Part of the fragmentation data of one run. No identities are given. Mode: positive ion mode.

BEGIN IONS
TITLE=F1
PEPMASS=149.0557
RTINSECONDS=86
84.9524 26
105.0210 38
128.0145 26
130.9577 31
149.0546 999
END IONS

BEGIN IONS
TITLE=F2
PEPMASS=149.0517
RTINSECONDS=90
97.0039 219
105.0258 999
117.9343 125
131.9996 351
END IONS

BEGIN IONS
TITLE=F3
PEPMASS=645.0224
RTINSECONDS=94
334.0971 458
359.9910 319
368.8081 319
379.8228 264
405.9176 319
415.8682 250
420.8080 291
495.7798 250
516.8690 264
524.8538 319
622.0245 222
645.0162 999
END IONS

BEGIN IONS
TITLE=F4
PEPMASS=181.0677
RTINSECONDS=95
84.9522 70
112.0690 47
113.9594 63
117.9540 38
124.0419 92
125.9811 36
135.0545 180
136.0482 54
138.9406 54
139.9549 54
141.9549 117
152.9500 56
157.9710 92
159.9675 290
163.0522 56
170.9533 74
177.9821 54
181.0679 999
END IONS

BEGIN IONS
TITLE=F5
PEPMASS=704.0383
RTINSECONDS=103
86.0897 54
332.8708 54
376.8433 47
444.9092 62
452.8240 41
474.7765 52
514.8063 49
522.8113 41
546.8663 56
558.8051 39
562.6915 34
564.8081 37
581.7997 56
585.5005 47
587.7272 41
602.0120 80
610.7954 37
644.0142 999
644.9683 39
645.0140 243
645.8597 49
645.9037 34
646.0007 77
648.5539 43
658.7806 41
END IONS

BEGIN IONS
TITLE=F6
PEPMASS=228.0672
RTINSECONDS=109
79.0504 48
84.9557 54
99.0735 69
105.0207 54
146.9575 52
150.0479 107
160.9930 46
168.0728 52
181.0728 71
182.0784 57
186.9551 61
194.0522 59
198.0823 44
199.0824 67
204.9017 54
204.9620 136
209.9066 48
213.0450 54
218.0999 69
228.0684 999
END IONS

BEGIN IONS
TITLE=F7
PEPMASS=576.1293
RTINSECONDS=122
174.0137 138
175.0245 83
180.0607 97
218.0077 76
221.0442 66
236.0283 187
254.0353 197
269.0518 66
310.0946 55
327.1009 156
334.9875 59
335.0743 73
345.0995 239
355.9810 239
358.0637 62
371.0717 76
381.0592 66
383.0729 59
396.0816 76
397.0775 702
397.1212 55
397.3949 80
398.0747 135
400.9803 83
410.0848 66
415.0803 999
416.0825 446
417.0861 69
422.0244 90
432.4669 62
532.9883 55
END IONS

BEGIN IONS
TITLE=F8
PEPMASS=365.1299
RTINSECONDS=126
83.0155 88
149.0169 144
164.9179 59
182.0972 65
238.9788 52
243.0948 144
246.9561 91
320.9690 59
344.0804 52
360.9681 52
363.3065 85
365.1349 999
END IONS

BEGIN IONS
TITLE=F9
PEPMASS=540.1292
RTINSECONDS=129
170.9605 82
232.9816 58
318.8467 96
327.0214 79
361.2129 106
364.0938 137
365.0991 86
398.9350 68
406.8606 82
428.8528 55
434.8545 96
438.9254 55
440.8733 75
441.8356 116
461.4358 116
465.7155 68
475.0175 79
502.9859 99
512.0211 86
526.7965 113
540.1308 999
END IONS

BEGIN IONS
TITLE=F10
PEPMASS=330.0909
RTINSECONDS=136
82.0611 50
139.0703 31
149.0584 341
150.0895 38
163.0024 34
163.0760 38
165.0514 36
168.0975 34
185.0032 50
196.0405 76
208.9042 29
214.0762 48
225.1004 45
225.9908 31
232.9785 28
236.0836 64
240.9470 33
253.9560 38
262.9914 38
264.9961 48
271.1021 34
272.1108 40
281.0023 38
282.0924 84
297.1039 71
299.0239 36
299.0976 41
301.1415 34
330.0908 999
END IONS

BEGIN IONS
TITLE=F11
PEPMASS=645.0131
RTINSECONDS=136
186.9682 150
198.0560 150
217.0356 128
232.9872 999
233.9886 158
234.9812 263
300.0964 210
317.1067 150
321.0729 135
327.0454 158
330.0518 135
353.0337 143
399.0175 150
415.9074 188
442.9855 210
463.1547 188
474.9137 120
516.4725 150
522.9379 158
524.3104 255
525.0507 135
526.0119 158
558.5176 195
577.8439 135
582.9146 143
609.1034 158
641.9771 225
645.0150 240
END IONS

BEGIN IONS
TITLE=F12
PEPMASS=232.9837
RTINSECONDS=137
76.0142 102
153.0334 227
154.0239 64
163.1389 88
173.0476 105
180.0411 71
200.0529 61
215.9893 88
232.9832 999
END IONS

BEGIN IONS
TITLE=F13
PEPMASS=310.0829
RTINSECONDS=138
119.9957 25
120.9613 41
130.0461 139
131.0493 30
137.0461 54
144.1064 27
148.9829 37
163.0043 105
166.0046 51
167.0202 41
181.0397 999
182.0527 80
183.0366 96
217.0406 27
226.9621 27
232.9992 40
244.9747 97
245.9748 29
262.9857 56
280.9991 266
282.0027 38
283.1262 43
286.0060 49
298.9954 35
300.0105 32
304.0137 65
304.9804 35
305.0251 30
310.0833 102
END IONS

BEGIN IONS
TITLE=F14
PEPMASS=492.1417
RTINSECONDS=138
150.0898 42
180.0435 32
182.0591 147
183.0629 32
184.0614 40
243.1072 55
280.1083 27
280.9210 30
281.9968 40
283.1295 27
284.1398 58
286.9998 47
288.9440 35
290.1354 57
293.0791 38
296.9047 43
311.0719 30
312.0732 28
314.0988 27
316.1111 705
317.0734 32
317.1118 160
318.1107 45
337.0876 45
353.0720 43
364.9710 62
388.9936 32
394.0917 47
408.9518 27
436.9597 27
449.4637 50
450.0798 32
472.9845 42
490.1254 60
492.1440 999
END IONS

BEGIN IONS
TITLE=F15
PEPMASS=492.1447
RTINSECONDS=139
120.0907 29
135.0486 33
148.0655 27
168.0996 23
174.9954 23
182.0612 99
242.8769 26
255.0649 22
284.8828 23
300.8561 31
311.0914 68
314.0917 46
315.1062 73
316.1086 303
318.1019 61
322.8598 29
337.1061 84
338.1021 48
383.1390 31
388.1610 34
397.2738 23
401.0948 22
413.1753 33
458.1969 24
490.1282 54
492.1433 999
END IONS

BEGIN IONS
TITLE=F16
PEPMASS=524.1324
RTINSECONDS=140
106.0340 44
121.0331 66
135.0476 64
149.0569 46
150.0514 54
150.0907 48
168.1001 106
182.0609 93
183.0661 44
193.0829 91
214.0509 83
266.9784 50
284.1343 44
298.1198 89
311.3361 60
312.1388 75
312.7170 50
316.9669 46
335.8706 58
337.1108 52
341.9874 62
346.0907 253
346.1215 819
346.1734 50
347.1216 93
348.0933 220
349.0958 52
349.1217 52
354.1538 58
383.9885 46
394.9247 58
436.7435 60
436.9716 89
483.1944 50
522.1546 999
524.1359 707
END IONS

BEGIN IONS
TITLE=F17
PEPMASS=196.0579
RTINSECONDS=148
89.0548 75
121.0242 999
122.0269 99
134.0833 73
141.0197 73
154.9334 75
169.0135 54
177.9518 47
182.0064 101
196.0607 374
END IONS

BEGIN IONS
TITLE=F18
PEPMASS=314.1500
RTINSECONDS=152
105.0343 44
149.0562 945
150.0507 66
150.0845 42
168.0970 25
194.9933 49
201.0656 20
213.0066 30
215.8616 19
230.8836 26
250.9161 22
278.9497 29
280.1165 30
282.0119 34
284.0550 46
285.1030 24
290.9244 22
299.0718 36
299.1238 47
314.1489 999
END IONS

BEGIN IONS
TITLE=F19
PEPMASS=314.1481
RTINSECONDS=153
105.0307 64
148.0628 38
149.0565 999
150.0603 86
150.0810 42
168.0763 25
174.9926 40
177.0016 23
197.0848 34
209.0937 28
270.9590 26
273.0316 35
284.0567 26
285.1126 48
286.1145 34
293.0256 53
293.0532 34
297.1436 32
298.0627 32
298.1103 48
301.7995 26
314.1462 388
END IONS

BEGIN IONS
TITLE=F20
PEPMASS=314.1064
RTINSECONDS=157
105.0284 95
137.0155 30
149.0552 999
150.0616 115
155.1026 41
158.9933 62
164.9156 41
168.0484 35
169.0498 30
170.0098 51
210.9210 44
239.9744 41
256.9971 35
278.0811 35
281.1254 62
284.8449 37
288.8769 30
293.0671 34
312.1360 32
312.2283 34
312.2593 32
END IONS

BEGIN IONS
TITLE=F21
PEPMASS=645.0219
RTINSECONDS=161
126.0148 524
300.0765 799
324.9033 399
327.1738 475
337.1064 924
381.0394 450
389.9191 450
431.1470 450
432.8993 399
437.9876 649
452.4467 724
457.1571 450
473.9165 475
494.8201 399
520.0361 675
522.3560 500
524.9143 450
529.8832 425
540.0474 649
574.8840 649
575.7514 524
582.8366 999
588.0740 524
620.7586 399
622.0214 524
631.0485 974
636.7228 450
645.0284 600
END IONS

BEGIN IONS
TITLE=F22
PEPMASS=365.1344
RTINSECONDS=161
102.0148 65
150.0516 106
159.1159 52
168.0945 37
212.9504 47
219.1382 37
233.1704 60
237.0391 65
243.0941 50
245.0734 47
264.9680 63
266.1324 60
296.1327 54
299.1600 35
343.1125 54
356.9936 35
365.1370 999
END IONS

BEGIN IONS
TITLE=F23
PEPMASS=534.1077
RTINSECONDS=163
217.0121 40
232.9225 83
232.9893 60
245.0363 43
273.0599 56
273.1112 52
274.0469 56
275.0100 67
282.1122 65
288.0464 43
290.0499 58
293.1367 58
299.0485 65
301.0309 78
311.0629 128
312.0843 49
331.9149 56
337.1071 103
340.0639 392
341.0633 132
342.0631 186
342.1005 45
343.0703 181
358.0211 49
358.0747 244
359.0747 45
366.9726 45
372.7629 45
372.8592 67
388.0233 81
418.8811 49
430.3375 67
433.0288 40
436.1386 40
454.4869 63
534.1044 999
END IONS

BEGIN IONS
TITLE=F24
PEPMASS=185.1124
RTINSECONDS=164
75.0200 61
142.9607 58
143.9520 67
159.0277 74
162.9997 52
163.1087 101
170.0552 61
181.1286 165
185.1104 999
END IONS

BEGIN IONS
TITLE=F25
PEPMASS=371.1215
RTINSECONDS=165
97.0570 97
136.1171 92
149.1291 51
170.0738 70
173.0487 148
190.0810 738
204.0253 127
205.0345 121
205.0696 51
220.0378 288
221.0288 765
222.0228 105
222.0529 46
229.9185 51
250.0459 54
268.0368 78
298.1158 108
299.1242 67
300.9194 48
306.9094 48
313.1450 124
327.0887 65
330.0146 54
338.9945 70
348.7047 70
351.2536 78
353.1078 264
371.1182 999
END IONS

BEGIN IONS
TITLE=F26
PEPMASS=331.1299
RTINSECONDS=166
85.0232 10
89.0531 7
121.0762 8
125.0976 13
149.0554 102
150.0691 18
150.0853 14
153.1299 10
166.0357 10
180.0448 11
181.0484 10
185.0905 7
187.1274 10
210.1093 8
222.9742 7
224.1333 11
229.1286 15
230.1354 8
231.1394 9
233.0955 12
249.1146 8
255.1693 7
256.1411 13
257.1270 8
258.1176 17
266.9960 10
271.1418 18
272.1463 23
273.1550 9
274.0876 10
283.1276 37
298.1447 39
301.0805 8
316.1123 17
317.1087 10
331.1300 999
END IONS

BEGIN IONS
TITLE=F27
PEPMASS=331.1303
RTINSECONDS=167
103.0227 16
120.0776 37
134.0592 7
144.9923 8
149.0549 112
150.0340 10
150.0642 7
180.0435 22
203.0350 9
215.1094 9
240.1007 22
250.9776 11
255.1308 7
257.1198 9
258.1392 14
261.0012 8
268.0996 8
269.1001 7
270.1208 9
271.1453 12
272.1458 24
282.1208 9
283.1259 39
284.1334 15
296.1212 10
297.1541 20
298.1477 40
299.0553 10
299.1527 21
300.0534 7
301.0867 10
315.1033 10
316.0576 9
316.1016 9
317.1060 8
331.1306 999
END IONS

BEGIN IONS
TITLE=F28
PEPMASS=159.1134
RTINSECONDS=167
85.0039 51
85.0173 70
106.9853 67
117.0617 339
128.9451 48
159.1147 999
END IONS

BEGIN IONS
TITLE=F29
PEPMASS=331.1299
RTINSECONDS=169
135.0616 6
149.0561 130
150.0626 13
150.0873 18
166.1009 11
168.0990 11
183.1056 7
233.9727 6
236.0137 6
240.1104 12
247.0160 8
247.0700 6
248.9667 6
255.1472 8
258.1311 19
259.9537 8
272.1469 26
273.0057 10
282.1189 9
283.1270 37
284.1310 11
284.8412 10
298.1500 15
299.0503 7
299.1525 13
299.1877 6
300.0763 6
300.7254 9
308.0006 9
315.1053 12
315.9082 6
316.1059 45
317.1090 15
329.1043 6
329.1600 17
331.1291 999
END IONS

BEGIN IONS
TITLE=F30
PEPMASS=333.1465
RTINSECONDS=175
105.0268 54
123.1065 40
144.9845 58
149.0544 696
150.0592 71
150.0851 77
151.0938 79
152.0899 52
161.1242 44
165.0302 42
166.0338 52
168.1003 73
170.9982 44
177.0172 52
182.0609 346
183.0569 67
201.1404 44
213.1015 42
254.1529 48
256.0819 54
272.1362 38
282.1126 60
290.8642 46
296.2097 52
298.1530 129
300.1687 100
301.1619 42
311.1552 54
313.1638 46
315.1250 90
317.1175 46
319.0799 48
328.9966 46
329.9405 60
331.1308 768
333.1462 999
END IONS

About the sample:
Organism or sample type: Homo sapiens
Instrument: maXis
This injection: clinical group: healthy; material: urine
Data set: DrugMetabolism
